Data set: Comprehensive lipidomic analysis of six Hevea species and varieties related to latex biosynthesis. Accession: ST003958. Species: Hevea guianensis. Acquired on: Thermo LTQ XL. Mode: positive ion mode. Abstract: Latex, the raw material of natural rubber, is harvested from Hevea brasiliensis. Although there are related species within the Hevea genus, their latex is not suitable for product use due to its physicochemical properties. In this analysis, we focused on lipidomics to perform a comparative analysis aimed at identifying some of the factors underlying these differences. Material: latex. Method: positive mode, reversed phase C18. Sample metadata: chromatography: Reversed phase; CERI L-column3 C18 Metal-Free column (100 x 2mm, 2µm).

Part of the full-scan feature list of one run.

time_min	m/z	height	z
31.42	281.1	2.6e3	-
31.42	331.2	2.2e3	-
31.43	1012.5	2.3e3	-
31.49	445.8	2.4e3	-
31.53	1129.9	5.6e3	-
31.57	219.1	3.4e3	-
31.58	361.0	5.3e3	-
31.66	1259.5	3.0e3	-
31.67	341.1	6.8e3	-
31.67	1163.6	2.3e3	-
31.71	762.3	2.6e3	-
31.73	281.1	3.5e3	-
31.74	341.1	4.9e3	-
31.76	767.3	2.7e3	-
31.77	330.8	4.2e3	-
31.77	1258.6	2.4e3	-
31.78	401.1	3.2e3	-
31.78	223.1	2.1e3	-
31.80	429.1	6.0e3	-
31.85	208.7	1.3e3	-
31.88	221.1	3.8e3	-
31.90	415.0	4.8e3	-
31.90	341.1	4.6e3	-
31.92	219.2	3.2e3	-
31.95	1010.5	2.4e3	-
31.98	359.0	4.3e3	-
32.01	1129.9	5.7e3	-
32.04	223.1	2.5e3	-
32.05	341.1	4.5e3	-
32.06	299.1	5.4e3	-
32.06	221.0	2.9e3	-
32.08	415.0	4.9e3	-
32.10	221.0	2.5e3	-
32.13	415.1	1.9e3	-
32.22	288.9	2.8e3	-
32.23	299.1	4.1e3	-
32.26	225.1	2.6e3	-
32.31	341.1	3.6e3	-
32.32	281.1	2.9e3	-
32.44	341.1	4.1e3	-
